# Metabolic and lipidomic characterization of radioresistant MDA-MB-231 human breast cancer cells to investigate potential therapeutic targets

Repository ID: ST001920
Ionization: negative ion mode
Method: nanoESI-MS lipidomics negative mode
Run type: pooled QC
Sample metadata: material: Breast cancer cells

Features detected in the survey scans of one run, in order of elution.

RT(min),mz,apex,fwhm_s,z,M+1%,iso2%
1.34,577.6,4.9e3,2,-,-,-
1.34,776.3,3.5e3,3,-,-,-
1.34,583.0,7.3e3,5,-,-,-
1.34,612.8,5.4e3,3,-,-,-
1.34,861.6,4.8e3,6,-,-,-
1.34,593.2,4.7e3,4,-,-,-
1.34,534.1,4.1e3,6,-,-,-
1.34,1068.4,4.0e3,11,-,-,-
1.34,766.5,3.2e3,8,-,-,-
1.34,1066.7,4.6e3,4,-,-,-
1.34,806.8,4.2e3,1,-,-,-
1.34,773.6,3.4e3,3,1,74,-
1.34,1012.5,3.3e3,8,-,-,-
1.34,626.4,3.1e3,6,-,-,-
1.34,511.6,2.9e3,3,-,-,-
1.34,1035.0,2.8e3,2,1,70,-
1.35,580.2,4.5e3,8,-,-,-
1.35,835.0,4.0e3,5,-,-,-
1.35,784.2,4.0e3,1,-,-,-
1.35,864.7,3.4e3,5,-,-,-
1.35,569.0,3.3e3,3,-,-,-
1.35,633.3,3.2e3,1,-,-,-
1.35,630.3,3.1e3,4,-,-,-
1.35,791.4,2.9e3,3,-,-,-
1.35,596.2,7.3e3,3,-,-,-
1.35,861.7,4.6e3,1,-,-,-
1.35,844.4,3.8e3,4,-,-,-
1.35,838.6,3.5e3,2,-,-,-
1.35,812.4,3.3e3,6,-,-,-
1.35,594.9,5.0e3,3,-,-,-
1.35,889.7,4.1e3,1,-,-,-
1.35,1041.6,3.4e3,9,-,-,-
1.35,512.3,3.1e3,4,-,-,-
1.35,718.6,7.1e3,2,-,-,-
1.35,744.6,3.0e3,6,-,-,-
1.35,634.9,2.9e3,4,-,-,-
1.36,534.3,6.0e3,6,-,-,-
1.36,888.6,4.0e3,3,-,-,-
1.36,835.8,3.8e3,1,-,-,-
1.36,805.8,3.6e3,8,-,-,-
